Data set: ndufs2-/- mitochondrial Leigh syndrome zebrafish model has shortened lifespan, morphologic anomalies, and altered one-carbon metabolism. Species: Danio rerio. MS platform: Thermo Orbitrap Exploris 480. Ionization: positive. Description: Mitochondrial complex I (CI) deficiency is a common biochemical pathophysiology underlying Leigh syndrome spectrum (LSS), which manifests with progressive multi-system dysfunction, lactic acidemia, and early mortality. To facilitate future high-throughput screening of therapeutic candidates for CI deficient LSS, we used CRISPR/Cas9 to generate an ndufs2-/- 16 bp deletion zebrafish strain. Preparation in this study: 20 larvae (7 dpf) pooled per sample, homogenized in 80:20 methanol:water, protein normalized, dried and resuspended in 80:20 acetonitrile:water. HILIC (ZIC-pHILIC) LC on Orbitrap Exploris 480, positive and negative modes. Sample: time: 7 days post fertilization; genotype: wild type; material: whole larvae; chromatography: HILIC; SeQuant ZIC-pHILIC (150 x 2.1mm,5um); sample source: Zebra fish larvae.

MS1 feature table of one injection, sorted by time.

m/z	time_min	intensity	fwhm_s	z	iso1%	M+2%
492.141	12.58	1.6e5	13	-	-	-
125.108	12.58	7.4e4	266	-	-	-
84.081	12.60	4.8e5	17	-	-	-
208.118	12.60	4.1e5	353	-	-	-
403.997	12.60	2.6e5	29	-	-	-
464.005	12.60	1.6e5	27	-	-	-
111.092	12.60	1.4e5	280	-	-	-
247.167	12.60	1.4e5	151	-	-	-
1031.624	12.60	1.3e5	13	-	-	-
102.091	12.60	1.0e5	259	-	-	-
1134.785	12.60	8.6e4	37	-	-	-
514.123	12.60	8.5e4	11	-	-	-
268.133	12.63	3.8e5	31	-	-	-
388.023	12.63	2.6e5	30	-	-	-
189.074	12.63	1.4e5	31	-	-	-
129.102	12.63	1.4e5	21	-	-	-
184.145	12.63	8.1e4	274	-	-	-
747.049	12.63	7.7e4	14	-	-	-
485.988	12.63	7.0e4	13	-	-	-
283.176	12.65	7.6e4	284	-	-	-
157.080	12.65	6.7e4	16	-	-	-
425.979	12.68	8.9e4	16	-	-	-
156.113	12.68	7.0e4	119	-	-	-
270.149	12.70	7.5e4	17	-	-	-
191.077	12.72	1.3e5	19	-	-	-
256.176	12.80	6.9e4	116	-	-	-
124.087	12.82	1.2e5	66	-	-	-
847.294	12.82	6.9e4	76	-	-	-
367.095	12.84	8.8e4	115	-	-	-
888.150	12.87	8.5e4	12	-	-	-
163.133	12.96	2.4e5	337	-	-	-
136.022	12.96	1.8e5	336	-	-	-
175.116	12.96	1.4e5	13	-	-	-
142.948	12.96	7.3e4	111	-	-	-
175.123	12.99	9.1e4	10	-	-	-
1031.715	12.99	6.7e4	20	-	-	-
176.116	13.06	5.1e5	22	-	-	-
197.101	13.06	4.3e5	20	-	-	-
219.083	13.06	2.3e5	19	-	-	-
158.093	13.08	3.0e5	22	-	-	-
235.057	13.08	1.3e5	19	-	-	-
213.075	13.08	1.3e5	19	-	-	-
124.087	13.08	9.1e4	6	-	-	-
195.123	13.11	3.2e5	151	-	-	-
289.050	13.11	1.4e5	19	-	-	-
158.154	13.11	9.8e4	333	-	-	-
146.165	13.13	4.4e5	111	1	9	-
120.102	13.13	3.9e5	210	-	-	-
176.140	13.13	3.9e5	7	-	-	-
170.165	13.13	7.6e4	190	-	-	-
428.038	13.15	5.9e5	16	1	11	-
112.087	13.15	1.7e5	79	-	-	-
118.087	13.15	1.3e5	7	-	-	-
175.122	13.18	1.9e5	9	-	-	-
184.063	13.18	1.0e5	129	-	-	-
1031.807	13.18	7.0e4	11	-	-	-
1049.449	13.20	6.9e4	13	-	-	-
888.073	13.23	9.9e4	14	-	-	-
962.330	13.25	8.8e4	17	-	-	-
151.116	13.25	8.6e4	121	-	-	-
180.904	13.25	7.1e4	108	-	-	-
257.933	13.27	2.9e5	16	-	-	-
155.082	13.30	1.1e5	291	-	-	-
1031.897	13.32	7.2e4	26	-	-	-
130.098	13.35	1.3e6	55	1	6	-
124.087	13.35	9.9e4	16	-	-	-
158.165	13.35	7.1e4	122	-	-	-
962.246	13.37	6.9e4	50	-	-	-
374.904	13.42	1.9e5	108	-	-	-
189.135	13.42	1.8e5	23	-	-	-
144.928	13.47	2.9e5	111	-	-	-
128.954	13.47	1.8e5	108	-	-	-
230.125	13.47	1.7e5	40	-	-	-
1134.685	13.49	8.5e4	14	-	-	-
150.113	13.59	1.0e6	30	-	-	-
961.995	13.59	1.2e5	50	-	-	-
124.087	13.59	1.1e5	65	-	-	-
186.034	13.64	7.4e5	128	-	-	-
961.828	13.68	9.0e4	33	-	-	-
104.992	13.73	7.5e4	111	-	-	-
335.946	13.78	9.8e4	112	-	-	-
136.062	13.80	3.4e5	25	-	-	-
160.902	13.80	1.8e5	109	-	-	-
131.082	13.88	4.3e5	290	-	-	-
136.062	13.95	3.3e5	37	-	-	-
298.945	13.95	1.3e5	109	-	-	-
357.982	13.95	1.0e5	101	-	-	-
298.995	13.95	9.7e4	109	-	-	-
150.113	13.97	1.0e6	10	-	-	-
1031.715	13.97	7.7e4	11	-	-	-
299.049	13.97	6.7e4	115	-	-	-
317.989	14.02	8.1e4	118	-	-	-
118.087	14.02	7.9e4	4	-	-	-
375.938	14.04	6.8e4	109	-	-	-
171.149	14.09	1.3e6	20	-	-	-
393.949	14.09	2.3e5	106	-	-	-
390.878	14.09	1.6e5	105	-	-	-
409.923	14.14	1.0e5	104	-	-	-
315.971	14.16	1.1e5	108	-	-	-
353.956	14.16	1.0e5	108	-	-	-
468.856	14.16	1.0e5	106	-	-	-
293.005	14.16	9.0e4	111	-	-	-
293.989	14.16	8.0e4	112	-	-	-
962.162	14.19	8.6e4	52	-	-	-
162.034	14.21	3.3e5	135	-	-	-
307.019	14.23	9.2e4	81	-	-	-
335.016	14.26	1.4e5	106	-	-	-
89.071	14.31	9.7e5	111	1	4	-
452.882	14.31	1.3e5	104	-	-	-
174.076	14.31	1.3e5	333	-	-	-
222.001	14.31	1.2e5	115	-	-	-
239.028	14.31	6.9e4	116	-	-	-
186.034	14.33	9.0e5	26	1	7	-
279.160	14.33	7.6e4	178	-	-	-
258.023	14.35	1.3e5	121	-	-	-
180.045	14.35	1.3e5	119	-	-	-
888.151	14.35	9.2e4	13	-	-	-
216.012	14.35	8.7e4	136	-	-	-
205.048	14.40	1.4e5	102	-	-	-
240.012	14.43	2.0e5	118	-	-	-
179.036	14.43	1.0e5	11	-	-	-
188.092	14.43	7.4e4	194	-	-	-
1135.087	14.43	6.9e4	6	-	-	-
171.150	14.45	1.2e6	6	-	-	-
150.113	14.45	1.1e6	29	-	-	-
257.039	14.45	3.3e5	112	-	-	-
203.061	14.45	7.5e4	112	-	-	-
179.061	14.47	5.7e5	129	1	5	-
153.064	14.47	2.9e5	11	-	-	-
198.001	14.47	7.5e4	122	-	-	-
